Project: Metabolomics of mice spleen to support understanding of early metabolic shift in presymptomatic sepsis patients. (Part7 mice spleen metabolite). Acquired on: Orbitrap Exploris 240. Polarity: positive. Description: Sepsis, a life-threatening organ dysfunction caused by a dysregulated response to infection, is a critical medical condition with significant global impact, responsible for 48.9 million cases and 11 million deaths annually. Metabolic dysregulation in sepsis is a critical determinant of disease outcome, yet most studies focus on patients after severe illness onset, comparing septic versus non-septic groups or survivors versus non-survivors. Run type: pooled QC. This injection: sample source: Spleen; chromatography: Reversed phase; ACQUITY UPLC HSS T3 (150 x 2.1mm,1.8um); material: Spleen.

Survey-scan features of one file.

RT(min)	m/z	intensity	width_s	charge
6.60	458.309	1.4e6	3	-
6.60	430.275	1.2e6	3	3
6.60	288.192	6.8e5	4	-
6.60	302.207	6.4e5	3	-
6.60	658.816	6.3e5	2	-
6.60	490.287	4.9e5	3	-
6.60	491.798	4.6e5	3	-
6.60	187.108	3.1e5	3	-
6.61	626.822	2.7e6	3	2
6.61	699.418	2.5e6	3	2
6.61	296.158	2.2e6	3	-
6.61	256.166	2.1e6	3	-
6.61	257.150	1.9e6	3	-
6.61	415.219	1.8e6	3	-
6.61	644.909	1.4e6	3	2
6.61	630.805	1.1e6	3	2
6.61	440.191	1.0e6	3	-
6.61	466.614	1.0e6	3	3
6.61	385.245	9.9e5	3	-
6.61	336.192	9.2e5	3	-
6.61	650.706	8.6e5	3	3
6.61	368.161	8.3e5	3	-
6.61	418.551	7.2e5	4	-
6.61	646.773	7.2e5	3	2
6.61	331.989	6.6e5	3	3
6.61	592.838	6.0e5	3	2
6.61	68.925	5.5e5	4	-
6.61	384.190	5.0e5	4	-
6.61	497.480	3.2e5	3	-
6.61	358.174	3.2e5	3	-
6.62	316.223	2.1e6	3	-
6.62	642.101	1.0e6	3	2
6.62	338.205	8.3e5	3	-
6.62	495.767	6.7e5	3	-
6.62	855.799	5.7e5	3	3
6.62	903.350	5.6e5	3	3
6.62	407.228	4.5e5	3	-
6.62	405.214	3.7e5	7	-
6.62	187.096	3.5e5	3	-
6.63	774.587	1.1e6	3	-
6.63	774.445	9.8e5	4	-
6.63	776.448	9.8e5	3	-
6.63	776.732	9.1e5	3	-
6.63	774.300	7.7e5	3	-
6.63	774.730	6.2e5	4	-
6.63	557.329	5.4e5	3	-
6.63	533.660	5.1e5	3	-
6.63	399.260	5.0e5	5	-
6.63	903.181	4.8e5	4	3
6.63	776.302	4.7e5	4	-
6.63	923.528	4.5e5	3	3
6.63	791.738	3.9e5	3	-
6.63	429.211	3.7e5	3	-
6.63	677.890	3.6e5	3	-
6.63	774.874	3.6e5	3	-
6.63	792.024	3.4e5	7	-
6.63	173.128	3.1e5	4	-
6.63	783.453	2.9e5	3	-
6.64	392.218	1.5e6	5	1
6.64	687.885	1.2e6	3	2
6.64	687.634	1.0e6	3	-
6.64	447.228	8.3e5	3	3
6.64	397.748	7.2e5	3	-
6.64	776.589	6.5e5	3	-
6.64	923.693	5.1e5	3	-
6.64	783.589	5.0e5	3	-
6.64	776.875	5.0e5	3	-
6.64	783.875	4.8e5	3	-
6.64	911.680	4.6e5	3	-
6.64	681.328	4.5e5	3	2
6.64	914.021	4.4e5	3	-
6.64	916.843	4.0e5	3	-
6.64	905.686	3.9e5	3	-
6.64	791.882	3.8e5	3	-
6.64	911.849	3.7e5	3	-
6.64	761.294	3.4e5	3	-
6.64	74.483	3.1e5	3	-
6.64	679.516	3.1e5	4	-
6.64	793.596	3.0e5	5	-
6.64	926.195	2.9e5	3	-
6.66	73.704	2.3e6	3	-
6.66	690.289	2.1e6	3	2
6.66	642.372	1.9e6	2	2
6.66	73.760	1.8e6	3	-
6.66	277.118	1.2e6	3	-
6.66	754.008	1.0e6	3	-
6.66	698.849	1.0e6	3	2
6.66	753.865	7.4e5	5	-
6.66	73.815	7.2e5	3	-
6.66	701.280	7.1e5	3	2
6.66	754.152	7.1e5	3	-
6.66	793.884	6.7e5	3	-
6.66	668.874	6.2e5	3	2
6.66	906.155	6.2e5	3	3
6.66	689.788	5.8e5	3	-
6.66	676.389	5.8e5	3	-
6.66	761.151	5.4e5	3	-
6.66	879.340	5.3e5	4	3
6.66	350.206	5.0e5	3	-
6.66	685.311	5.0e5	3	2
6.66	726.637	4.6e5	3	-
6.66	362.210	4.6e5	3	-
6.66	683.373	4.5e5	3	-
6.66	783.731	4.3e5	3	-
6.66	771.302	4.2e5	3	-
6.66	925.864	3.9e5	3	-
6.66	926.029	3.5e5	3	-
6.66	732.092	3.5e5	3	-
6.66	879.175	3.4e5	4	3
6.66	682.303	3.2e5	4	-
6.66	887.839	3.2e5	5	-
6.66	887.674	3.1e5	3	-
6.66	73.758	3.1e5	3	-
6.66	794.026	2.8e5	3	-
6.67	604.984	2.9e6	3	3
6.67	225.121	2.4e6	3	-
6.67	631.844	2.1e6	3	2
6.67	430.302	1.9e6	3	-
6.67	631.594	1.4e6	3	2
6.67	841.789	1.4e6	3	3
6.67	382.245	1.2e6	3	-
6.67	143.118	9.1e5	3	-
6.67	486.292	8.0e5	3	-
6.67	171.113	6.8e5	2	-
6.67	679.867	4.6e5	4	2
6.67	899.517	4.5e5	3	-
6.67	722.883	4.5e5	3	-
6.67	575.778	4.4e5	3	-
6.67	761.008	3.5e5	4	-
6.67	794.170	3.2e5	4	-
6.67	73.703	3.1e5	4	-
6.67	680.118	3.0e5	5	-
6.68	308.160	2.8e6	3	-
6.68	918.473	2.8e6	3	3
6.68	689.859	2.6e6	3	-
6.68	956.816	2.2e6	3	3
6.68	290.150	1.9e6	3	-
6.68	375.202	1.4e6	3	-
6.68	566.276	8.1e5	3	-
6.68	719.896	7.4e5	3	2
6.68	720.147	6.8e5	3	2
6.68	651.545	6.8e5	3	-
6.68	510.327	3.9e5	3	-
6.68	207.057	3.6e5	3	-
6.68	723.609	3.3e5	3	-
6.68	812.484	2.8e5	3	-
6.69	435.259	2.6e6	2	-
6.69	241.094	2.4e6	3	-
6.69	813.679	2.2e6	3	1
6.69	160.075	1.9e6	2	-
6.69	267.134	1.7e6	3	-
6.69	710.906	1.2e6	2	2
6.69	267.168	1.1e6	3	-
6.69	185.128	9.9e5	4	-
6.69	590.968	9.5e5	3	3
6.69	157.133	7.6e5	4	-
6.69	609.656	6.2e5	2	3
6.69	474.273	5.8e5	3	-
6.69	651.746	5.2e5	3	-
6.69	589.018	4.7e5	2	-
6.69	416.248	3.8e5	3	-
6.69	539.323	3.2e5	3	-
6.69	483.646	2.7e5	5	-
6.70	480.251	1.8e6	3	2
6.70	332.218	7.1e5	3	-
6.70	366.202	6.8e5	3	-
6.70	319.108	4.9e5	3	-
6.70	289.116	4.6e5	3	-
6.70	753.430	3.0e5	3	-
6.71	664.105	1.4e6	3	2
6.71	336.137	9.3e5	3	-
6.71	788.909	6.5e5	3	2
6.71	749.159	5.1e5	2	-
6.71	412.209	5.0e5	3	-
6.71	749.408	4.6e5	3	-
6.71	885.139	4.4e5	3	3
6.71	554.811	4.3e5	4	-
6.71	397.184	3.5e5	4	-
6.71	267.180	3.1e5	7	-
6.72	520.333	2.7e6	3	1
6.72	257.150	2.7e6	3	1
6.72	275.160	2.0e6	3	-
6.72	237.123	9.0e5	3	-
6.72	419.209	8.1e5	3	-
6.72	817.434	7.7e5	4	2
6.72	309.181	7.1e5	3	1
6.72	628.664	6.3e5	3	3
6.72	527.314	5.7e5	3	-
6.72	259.105	5.6e5	3	-
6.72	799.926	4.6e5	6	-
6.72	799.674	4.1e5	7	-
6.72	229.154	3.3e5	4	-
6.73	407.265	1.5e6	3	1
6.73	318.181	1.5e6	3	-
6.73	582.786	1.4e6	3	2
6.73	400.184	1.3e6	3	1
6.73	275.113	7.5e5	6	-
6.73	357.214	6.4e5	4	2
6.73	186.149	5.1e5	3	-
6.73	817.183	4.4e5	3	2
